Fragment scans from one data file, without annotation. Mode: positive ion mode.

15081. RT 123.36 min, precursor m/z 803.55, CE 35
606.74 7
694.67 6
734.58 6
782.94 5
785.47 29
786.22 36
788.42 100
789.33 6
790.54 18
791.68 15

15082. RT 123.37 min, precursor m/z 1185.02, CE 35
634.10 14
832.14 20
861.91 35
987.31 19
1022.43 34
1036.69 14
1113.09 12
1123.02 14
1166.58 38
1167.75 100

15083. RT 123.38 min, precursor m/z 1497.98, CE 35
1025.30 66
1089.37 46
1207.01 43
1275.75 100
1315.25 59
1343.56 78
1382.16 40
1415.79 58
1421.27 50
1429.49 55

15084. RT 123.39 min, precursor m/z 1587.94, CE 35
1048.18 48
1091.33 51
1135.97 80
1189.18 50
1328.01 47
1394.00 58
1510.24 47
1568.79 50
1569.59 100
1573.27 62

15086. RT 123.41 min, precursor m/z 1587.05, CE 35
988.32 34
1238.39 48
1253.09 34
1275.96 34
1328.45 35
1409.35 36
1501.50 43
1515.21 48
1567.69 73
1569.44 100

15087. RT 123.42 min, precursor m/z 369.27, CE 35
309.24 3
310.15 3
313.18 100
326.97 7
328.19 2
345.79 3
351.22 6
368.89 5

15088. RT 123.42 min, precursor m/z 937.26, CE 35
647.49 5
780.15 9
788.37 4
873.93 4
894.31 4
919.51 100
920.43 8
921.44 8
922.12 13
923.07 18

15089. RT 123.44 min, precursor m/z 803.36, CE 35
739.18 25
783.84 33
785.03 55
785.83 100
787.22 28
788.35 89
789.13 36
789.84 25
791.00 56
791.86 44

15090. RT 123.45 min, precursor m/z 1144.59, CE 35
904.78 65
951.29 30
994.46 40
1058.38 45
1072.39 38
1084.67 31
1125.18 24
1127.87 31
1129.49 61
1131.15 100

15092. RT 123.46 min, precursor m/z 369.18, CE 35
298.94 2
309.15 4
310.25 3
313.07 100
327.02 7
345.95 2
351.23 4
368.90 4

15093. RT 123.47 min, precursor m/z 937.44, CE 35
647.35 2
710.21 4
861.76 4
893.36 2
919.65 100
920.43 10
921.76 13
923.47 6
924.16 3

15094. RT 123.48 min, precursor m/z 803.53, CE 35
560.98 6
687.16 7
733.16 6
739.88 8
783.29 9
785.79 72
786.74 10
788.35 100
789.93 13
791.35 20

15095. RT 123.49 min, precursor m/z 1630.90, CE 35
862.35 40
1219.26 52
1321.83 25
1377.85 100
1471.72 26
1500.84 36
1558.68 76
1611.32 47
1612.11 96
1616.94 58

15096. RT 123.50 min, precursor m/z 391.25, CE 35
318.39 52
324.09 41
335.05 100
349.98 67
365.56 34
366.83 33
371.12 44
373.12 96
382.61 40
391.59 36

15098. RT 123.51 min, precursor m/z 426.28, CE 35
277.50 12
309.14 6
310.15 8
351.35 30
352.22 15
407.43 7
408.12 29
409.25 100
410.04 7
416.74 6

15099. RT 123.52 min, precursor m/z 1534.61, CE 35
1180.04 44
1191.87 39
1209.59 58
1407.29 74
1410.95 57
1417.14 79
1462.06 46
1463.35 100
1466.41 46
1517.31 58

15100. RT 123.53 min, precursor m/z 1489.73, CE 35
916.82 53
939.91 65
984.42 86
1019.99 60
1285.42 53
1324.92 40
1335.63 42
1361.25 100
1471.60 73
1472.87 57

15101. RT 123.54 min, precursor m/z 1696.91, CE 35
1327.28 34
1346.76 29
1352.59 48
1363.11 45
1465.41 45
1544.01 31
1627.53 65
1676.85 30
1677.63 100
1679.66 36

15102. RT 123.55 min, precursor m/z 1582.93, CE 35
1218.09 45
1288.66 39
1304.10 36
1309.99 41
1411.02 42
1413.04 45
1503.35 33
1517.36 36
1562.51 49
1563.71 100

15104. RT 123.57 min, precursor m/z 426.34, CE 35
310.12 8
332.31 9
351.91 25
358.05 5
370.01 9
382.11 6
398.21 7
407.09 7
408.16 32
409.37 100

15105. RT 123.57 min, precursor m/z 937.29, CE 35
779.23 4
849.73 5
873.08 3
876.64 6
895.14 4
919.61 100
921.91 11
922.66 7
923.71 14
924.95 5

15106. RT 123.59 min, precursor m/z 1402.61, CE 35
849.90 20
1120.92 21
1129.98 38
1147.41 25
1262.85 23
1331.48 100
1340.60 29
1357.49 22
1386.75 25
1387.73 20

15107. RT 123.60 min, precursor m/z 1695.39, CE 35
1173.25 66
1287.82 84
1395.77 61
1449.88 69
1555.78 50
1557.54 68
1601.57 83
1608.50 82
1612.06 100
1676.62 63

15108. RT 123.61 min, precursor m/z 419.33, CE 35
184.98 23
271.21 82
293.19 25
335.16 4
347.14 10
359.31 100
375.33 4
400.52 5
401.31 12
402.30 5

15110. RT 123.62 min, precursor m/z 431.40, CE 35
309.34 20
311.32 46
320.90 40
340.95 28
343.16 44
359.90 35
360.67 80
375.23 23
413.11 100
421.93 24

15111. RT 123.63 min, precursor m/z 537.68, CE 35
256.20 54
281.02 24
282.28 100
298.92 36
299.75 41
300.76 17
519.31 22
520.00 95
521.06 30
528.08 23

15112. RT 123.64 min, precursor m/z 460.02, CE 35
386.00 14
392.51 9
401.22 9
415.20 87
416.33 11
441.51 21
442.40 40
443.17 100
448.39 10
459.96 13

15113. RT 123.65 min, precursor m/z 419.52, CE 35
154.96 4
184.98 23
271.23 88
293.21 31
347.33 8
359.26 100
361.21 4
362.42 4
401.13 19
409.61 4

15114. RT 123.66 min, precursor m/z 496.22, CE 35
219.94 12
229.98 18
242.05 10
261.98 11
284.14 11
318.20 9
320.12 20
330.15 11
348.04 100
450.24 10

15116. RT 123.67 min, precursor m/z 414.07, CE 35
301.16 30
325.61 27
339.96 28
357.73 100
370.89 34
375.77 27
386.05 44
395.35 76
396.28 96
414.06 36
